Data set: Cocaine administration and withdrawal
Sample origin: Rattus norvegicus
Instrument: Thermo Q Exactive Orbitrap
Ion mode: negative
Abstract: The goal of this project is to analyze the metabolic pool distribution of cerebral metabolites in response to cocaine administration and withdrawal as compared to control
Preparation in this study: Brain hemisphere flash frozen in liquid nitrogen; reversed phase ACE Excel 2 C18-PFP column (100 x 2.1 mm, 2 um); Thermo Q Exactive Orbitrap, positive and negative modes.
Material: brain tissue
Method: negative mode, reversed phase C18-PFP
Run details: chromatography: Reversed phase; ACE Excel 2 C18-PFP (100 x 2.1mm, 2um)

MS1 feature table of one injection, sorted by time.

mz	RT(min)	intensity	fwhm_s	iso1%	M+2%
356.2	2.16	2.0e6	2	18	3
712.8	2.16	1.0e6	2	35	9
712.3	2.16	1.6e5	2	-	-
194.2	2.16	6.3e4	2	-	-
751.9	2.16	4.4e4	2	48	-
564.8	2.17	6.7e5	2	25	9
722.0	2.17	2.6e5	2	34	7
395.2	2.17	6.9e4	2	39	11
208.1	2.18	3.1e6	2	14	2
417.1	2.18	7.6e5	2	28	6
365.1	2.18	3.3e5	2	26	5
416.3	2.18	2.7e5	2	-	-
573.9	2.18	1.7e5	2	41	-
439.3	2.18	8.3e4	2	23	5
648.4	2.18	5.4e4	2	48	-
573.2	2.18	4.5e4	2	-	-
207.2	2.18	3.7e5	2	-	-
412.0	2.19	3.1e5	2	26	6
549.2	2.19	1.5e5	2	28	20
272.1	2.19	1.1e5	2	13	-
411.2	2.19	6.7e4	2	-	-
568.8	2.19	4.9e4	2	30	-
544.1	2.19	3.1e5	2	33	6
203.1	2.20	2.3e6	2	13	1
407.0	2.20	7.7e5	2	25	4
429.2	2.20	1.2e5	2	27	4
427.2	2.20	8.9e4	2	24	-
633.3	2.20	6.8e4	2	57	27
839.1	2.20	4.6e4	2	48	26
222.1	2.21	6.9e4	2	14	-
241.2	2.22	5.0e4	2	-	-
356.2	2.25	2.1e5	2	21	-
416.1	2.25	5.6e4	2	32	12
249.1	2.29	3.1e5	2	15	2
499.0	2.29	8.9e4	2	21	5
176.0	2.29	6.4e4	2	11	-
423.2	2.29	4.3e4	2	22	-
194.0	2.32	5.4e5	2	10	1
122.0	2.38	4.1e4	2	10	-
389.2	2.39	6.0e4	1	22	8
444.1	2.40	6.8e4	2	25	-
851.2	2.42	7.1e4	2	42	12
269.1	2.42	5.5e4	2	22	-
231.1	2.46	1.1e5	2	17	-
822.4	2.53	4.1e4	3	37	19
309.1	2.59	9.0e4	2	14	8
422.1	2.60	7.7e4	5	25	-
414.1	2.62	2.2e5	3	22	5
858.2	2.63	1.0e5	2	31	6
389.1	2.64	3.5e5	2	18	9
886.8	2.67	6.2e4	3	28	-
225.2	2.67	7.1e4	18	13	-
446.2	2.72	7.1e4	2	23	13
414.1	2.74	2.5e5	2	23	4
814.9	2.74	7.4e4	2	39	13
801.9	2.74	4.3e4	2	-	-
187.0	2.75	1.2e5	2	8	7
400.1	2.78	4.0e5	2	23	4
800.9	2.78	7.8e4	2	57	16
422.1	2.78	4.3e4	3	30	-
823.1	2.78	4.1e4	2	45	-
739.1	2.83	1.3e5	2	-	-
336.1	2.89	4.8e4	2	19	11
419.1	2.90	1.4e5	2	25	-
198.0	2.91	4.8e6	2	11	-
396.8	2.91	7.1e5	2	29	-
818.9	2.91	7.5e4	2	39	-
421.1	2.91	6.8e4	2	28	23
181.0	2.91	5.7e4	2	12	-
620.2	2.91	5.3e4	2	55	-
471.1	2.91	4.9e4	2	38	24
618.1	2.91	4.8e4	2	53	-
823.0	2.91	4.8e4	2	52	-
841.1	2.91	4.4e4	2	48	-
200.0	2.91	1.5e6	2	11	1
398.9	2.91	4.7e5	2	25	17
821.0	2.91	8.3e4	2	48	-
474.2	2.92	5.4e4	3	21	-
362.1	2.93	2.7e5	3	21	3
736.0	2.93	1.2e5	2	28	-
443.9	2.93	1.0e5	2	34	-
371.1	2.93	4.8e4	2	26	-
446.0	2.93	4.3e4	2	26	8
360.1	2.93	7.9e5	4	18	-
245.1	2.93	4.0e5	2	13	2
607.9	2.93	1.0e5	2	32	7
491.0	2.93	9.0e4	2	25	-
537.0	2.93	6.3e4	2	39	20
898.0	2.93	6.1e4	2	49	-
605.9	2.94	2.7e5	2	29	-
720.9	2.95	3.5e5	3	38	-
723.0	2.95	2.9e5	3	30	19
743.1	2.95	5.6e4	4	47	-
720.3	2.95	4.9e4	4	-	-
745.2	2.95	5.0e4	4	40	-
888.7	2.95	4.7e4	2	36	-
735.9	3.00	7.5e4	2	33	-
255.1	3.01	7.3e5	2	15	3
750.9	3.01	3.0e5	2	40	17
375.1	3.01	6.1e4	2	21	-
350.1	3.03	4.7e4	2	20	-
265.1	3.08	4.9e5	2	15	6
530.9	3.08	1.1e5	2	25	14
970.3	3.08	8.8e4	2	30	7
293.1	3.10	2.2e5	2	19	7
558.6	3.10	4.4e4	2	-	-
226.0	3.13	1.2e5	2	17	-
228.1	3.13	4.4e4	2	-	-
242.0	3.14	1.0e6	2	14	-
244.0	3.14	9.5e5	2	9	1
486.8	3.14	2.5e5	2	26	-
484.7	3.14	1.6e5	2	-	-
488.8	3.14	1.1e5	2	21	-
509.0	3.14	8.5e4	3	21	-
486.1	3.14	6.5e4	2	-	-
507.0	3.14	4.8e4	2	36	-
998.6	3.14	4.4e4	2	35	-
619.4	3.14	4.2e4	5	46	-
511.0	3.14	4.2e4	3	25	-
528.3	3.15	1.1e5	2	30	10
337.1	3.28	8.9e4	2	19	5
935.2	3.37	4.9e4	3	-	-
895.0	3.46	2.5e5	2	26	-
952.0	3.46	8.9e4	2	-	-
850.6	3.46	8.4e4	2	25	-
936.8	3.46	4.1e4	3	32	20
596.7	3.46	4.0e4	2	-	-
952.6	3.47	5.3e4	2	63	-
329.3	3.50	4.8e4	2	21	6
849.5	3.53	4.9e4	3	-	-
798.7	3.59	5.2e4	3	9	-
638.9	3.59	4.8e4	2	6	-
799.2	3.59	4.7e4	3	8	-
451.4	3.62	1.3e5	2	31	6
513.1	3.62	9.5e4	2	34	6
881.8	3.73	7.0e4	2	9	-
257.2	3.75	4.9e4	2	19	-
830.9	3.79	6.0e4	3	26	-
615.0	3.81	4.0e4	2	-	-
869.5	3.82	5.8e4	3	58	16
457.2	3.83	5.3e4	2	33	12
665.7	3.84	4.6e4	2	-	-
795.7	3.90	4.3e4	2	-	-
647.7	3.92	6.3e4	2	13	-
596.9	3.92	5.2e4	3	14	-
863.8	3.92	4.5e4	2	-	-
670.4	3.97	5.3e4	2	8	-
158.2	4.08	2.4e6	2	9	1
157.3	4.08	4.9e5	2	-	-
156.3	4.08	6.6e4	2	-	-
355.2	4.08	5.4e4	2	19	-
487.3	4.11	9.5e5	2	23	5
243.2	4.11	2.7e5	2	4	-
509.3	4.11	1.1e5	3	32	7
975.4	4.11	1.0e5	2	47	15
997.4	4.11	6.2e4	2	51	19
444.3	4.12	5.4e4	3	21	-
283.2	4.13	2.4e5	2	18	3
906.4	4.14	4.5e4	3	33	-
410.3	4.16	4.2e4	2	23	-
444.3	4.18	1.2e5	2	30	-
446.3	4.22	5.8e4	2	20	6
804.3	4.26	6.5e4	3	-	-
285.2	4.40	4.7e5	2	16	3
142.2	4.40	4.3e4	2	-	-
307.2	4.40	4.0e4	2	16	-
309.2	4.45	1.1e5	2	19	8
444.2	4.45	7.4e4	2	24	11
471.3	4.45	7.2e4	3	26	-
471.3	4.52	9.7e4	2	26	9
493.3	4.52	4.0e4	2	31	13
333.3	4.53	2.7e5	2	22	4
157.1	4.60	6.6e4	2	11	-
335.2	4.62	9.4e4	2	16	11
293.1	4.65	5.4e5	2	21	3
377.0	4.65	4.5e4	2	-	-
311.3	4.66	9.9e5	2	19	3
155.2	4.66	9.3e4	2	-	-
333.2	4.66	8.5e4	2	22	-
243.1	4.68	1.3e5	2	14	2
305.1	4.70	5.2e4	2	18	-
335.2	4.71	6.8e4	2	19	-
422.3	4.73	6.0e4	2	30	-
359.3	4.80	4.3e4	2	27	6
380.0	4.81	1.1e5	2	32	-
382.0	4.81	5.9e4	2	29	23
374.3	4.81	4.4e4	2	32	-
422.3	4.82	1.2e5	2	28	10
313.3	4.86	3.5e5	2	23	3
999.8	4.86	4.8e4	2	-	-
857.1	4.86	4.8e4	2	6	-
156.2	4.86	4.7e4	1	-	-
277.2	4.87	8.4e4	2	20	6
361.3	4.88	9.7e4	2	27	5
455.3	4.88	4.1e4	2	33	-
397.2	4.89	4.1e4	2	40	-
190.2	4.90	5.9e6	2	11	1
241.2	4.91	4.2e5	3	14	5
215.2	4.91	6.3e4	2	12	-
171.1	4.93	5.3e4	2	12	-
422.3	4.95	1.0e5	2	29	10
412.9	4.98	9.2e4	1	14	-
514.3	4.99	1.0e5	3	30	10
422.3	4.99	6.3e4	2	26	-
497.2	4.99	4.6e4	3	31	19
267.2	4.99	4.3e4	4	22	-
243.2	5.00	2.1e5	2	-	-
241.2	5.01	2.9e5	2	16	-
407.4	5.02	7.2e5	2	25	5
837.6	5.02	1.1e5	2	46	19
491.0	5.02	9.7e4	2	26	10
815.4	5.02	5.2e4	2	71	12
279.2	5.03	6.1e4	2	21	-
316.2	5.03	5.0e4	2	-	-
223.2	5.04	1.0e5	2	16	-
243.2	5.05	9.8e5	1	17	2
221.2	5.07	2.2e6	2	13	-
269.2	5.07	2.7e5	5	18	-
197.2	5.07	1.5e5	2	17	-
255.2	5.07	1.4e5	2	19	-
327.3	5.07	9.9e4	2	31	-
277.1	5.08	5.0e5	2	18	-
317.2	5.08	8.9e4	2	-	-
249.1	5.10	2.2e5	2	21	5
315.3	5.11	4.5e4	2	-	-
241.2	5.12	2.1e5	2	19	-
659.2	5.12	1.2e5	2	36	-
317.1	5.13	2.9e5	2	20	-
681.3	5.13	5.3e4	2	39	-
635.3	5.14	6.7e5	2	26	8
271.3	5.14	5.2e5	2	17	3
657.3	5.14	2.1e5	2	29	-
295.3	5.14	2.1e5	3	22	-
679.2	5.14	4.5e4	3	24	-
112.0	5.14	1.5e5	234	-	-
267.3	5.15	6.0e4	2	-	-
391.4	5.16	9.5e4	2	-	-
223.2	5.16	2.1e6	2	17	-
494.3	5.16	1.0e5	2	-	-
470.7	5.16	4.6e4	1	13	-
247.2	5.17	9.9e6	2	16	2
211.2	5.17	3.0e5	2	12	-
494.9	5.17	1.1e5	2	-	-
199.2	5.18	1.2e6	2	14	1
661.3	5.18	6.2e5	2	25	7
683.3	5.18	1.9e5	2	26	13
330.3	5.18	1.0e5	2	-	-
957.5	5.18	4.5e4	3	52	-
950.4	5.18	4.5e4	2	83	-
285.3	5.19	5.4e4	2	-	-
445.2	5.20	7.7e4	2	-	-
964.6	5.20	5.3e4	3	-	-
397.1	5.20	5.8e4	2	-	-
265.2	5.22	7.3e4	2	-	-
261.2	5.22	6.4e4	2	17	-
225.2	5.22	6.7e6	2	17	2
297.2	5.23	7.0e5	1	19	-
286.2	5.23	8.8e4	2	-	-
663.3	5.23	4.7e4	1	41	-
249.2	5.24	1.4e7	1	14	2
498.9	5.24	3.4e5	1	29	-
474.8	5.24	1.5e5	2	35	8
273.1	5.24	1.4e5	1	-	-
501.1	5.24	1.1e5	2	13	-
435.2	5.24	4.2e4	1	28	23
462.8	5.24	1.2e5	1	-	-
237.2	5.24	9.2e4	3	22	-
213.2	5.25	1.5e7	1	13	1
299.2	5.25	1.4e6	1	16	3
591.4	5.25	9.0e4	2	-	-
592.4	5.25	6.0e4	1	-	-
426.3	5.25	4.8e4	2	-	-
293.2	5.26	4.4e4	2	-	-
275.2	5.27	3.5e6	2	21	-
398.8	5.27	2.2e5	4	-	-
233.2	5.27	4.2e4	2	-	-
263.2	5.27	6.5e4	3	26	-
311.2	5.28	6.1e5	2	19	8
395.0	5.28	5.5e4	2	-	-
287.3	5.28	5.0e4	1	27	-
251.2	5.29	4.4e6	2	18	-
239.2	5.29	1.2e6	2	19	-
354.3	5.29	5.1e4	1	-	-
291.2	5.29	5.0e4	2	33	-
928.7	5.29	4.1e4	1	-	-
542.3	5.29	4.1e4	2	-	-
617.3	5.29	6.6e5	2	29	9
281.2	5.29	5.6e5	3	20	-
518.2	5.29	7.0e4	1	-	-
399.9	5.29	4.9e4	5	-	-
639.2	5.29	4.6e4	1	31	-
254.4	5.30	2.7e6	1	18	-
593.3	5.30	9.8e5	1	31	-
354.9	5.30	1.5e5	4	34	-
421.3	5.30	4.1e4	3	-	-
454.7	5.30	1.4e5	1	-	-
478.6	5.30	4.5e4	2	-	-
482.1	5.30	4.0e4	2	-	-
227.2	5.31	1.1e7	2	17	2
494.3	5.31	1.4e5	5	27	-
660.1	5.31	7.3e4	2	-	-
273.0	5.31	4.2e4	1	-	-
917.3	5.31	4.2e4	2	-	-
301.2	5.32	3.3e7	2	20	2
569.3	5.32	9.9e5	2	27	-
578.2	5.32	2.5e5	2	-	-
632.9	5.32	1.2e5	2	47	-
277.2	5.32	2.1e7	2	20	2
601.5	5.32	1.6e5	2	-	-
625.4	5.32	5.9e4	1	-	-
809.5	5.32	5.9e4	6	47	-
530.9	5.33	1.8e6	2	-	-
554.8	5.33	9.6e5	2	21	-
325.2	5.33	6.0e5	2	25	-
265.2	5.33	3.2e5	2	12	-
481.2	5.33	7.6e4	2	-	-
687.6	5.33	5.6e4	8	61	-
323.2	5.33	5.1e4	3	-	-
403.4	5.33	4.6e4	2	-	-
505.2	5.34	2.5e5	3	-	-
365.5	5.34	1.0e5	2	-	-
861.6	5.34	5.8e4	3	-	-
409.1	5.34	5.0e4	2	37	-
351.1	5.34	4.7e4	3	-	-
289.2	5.34	4.4e4	3	-	-
699.2	5.34	4.3e4	3	-	-
401.2	5.34	4.3e4	3	-	-
586.2	5.34	4.2e4	2	-	-
253.2	5.34	8.5e7	2	16	2
506.8	5.34	1.3e7	2	33	8
505.9	5.34	1.5e6	2	-	-
298.9	5.34	3.9e5	2	15	-
521.5	5.34	1.5e5	2	-	-
832.4	5.34	7.4e4	3	-	-
293.3	5.34	6.7e4	2	-	-
944.8	5.34	6.3e4	3	40	-
294.2	5.34	6.3e4	3	-	-
337.2	5.34	6.0e4	2	-	-
903.0	5.34	6.0e4	3	-	-
642.3	5.34	5.1e4	2	-	-
967.4	5.34	4.5e4	2	-	-
714.5	5.34	4.1e4	2	-	-
619.4	5.35	1.5e6	2	33	5
494.9	5.35	8.5e5	1	-	-
585.3	5.35	6.5e4	2	-	-
241.2	5.36	4.8e6	2	15	2
595.3	5.36	3.2e6	1	30	7
660.6	5.36	8.2e4	2	-	-
617.3	5.36	5.2e4	1	-	-
531.5	5.36	5.2e4	2	-	-
287.1	5.36	4.0e4	4	-	-
630.1	5.37	9.4e4	3	-	-
315.1	5.37	8.8e4	2	-	-
653.4	5.37	5.0e4	5	-	-
327.2	5.37	3.6e6	2	21	-
482.3	5.37	3.8e5	2	17	-
629.6	5.37	1.7e5	2	-	-
532.9	5.37	1.3e5	2	-	-
411.1	5.37	9.1e4	2	-	-
387.0	5.37	8.9e4	2	-	-
373.1	5.37	4.6e4	2	-	-
975.8	5.37	4.4e4	3	-	-
279.3	5.38	6.1e7	2	19	2
303.2	5.38	2.8e7	2	22	3
558.8	5.38	6.3e6	2	41	6
582.6	5.38	4.2e6	2	21	5
606.8	5.38	1.6e6	2	-	-
557.8	5.38	9.7e5	2	-	-
481.3	5.38	7.0e5	2	-	-
282.3	5.38	2.0e5	2	-	-
363.0	5.38	8.5e4	2	-	-
717.5	5.38	6.4e4	3	-	-
718.5	5.38	5.9e4	2	-	-
662.3	5.38	4.2e4	2	-	-
655.4	5.38	4.1e4	3	-	-
583.0	5.39	9.3e5	3	-	-
339.3	5.39	4.8e5	2	13	16
638.4	5.39	2.6e5	2	18	-
581.4	5.39	2.5e5	2	-	-
611.0	5.39	1.1e5	2	-	-
759.5	5.39	9.3e4	2	35	-
387.4	5.39	8.3e4	2	-	-
674.6	5.39	6.9e4	4	-	-
472.2	5.39	4.2e4	4	-	-
547.0	5.40	3.7e5	2	44	20
325.0	5.40	3.4e5	2	35	-
621.3	5.40	1.7e5	3	37	12
571.1	5.40	9.1e4	2	20	-
634.6	5.40	7.5e4	4	-	-
625.1	5.40	4.5e4	2	-	-
840.9	5.40	4.3e4	2	-	-
267.3	5.40	6.6e6	2	18	2
546.3	5.40	1.9e5	2	-	-
291.3	5.40	1.4e5	2	-	-
313.3	5.40	5.3e4	3	-	-
329.3	5.41	1.6e7	2	23	-
608.9	5.41	4.1e5	2	44	-
659.6	5.41	2.9e5	3	51	11
413.0	5.41	7.5e4	1	-	-
681.5	5.41	6.6e4	1	-	-
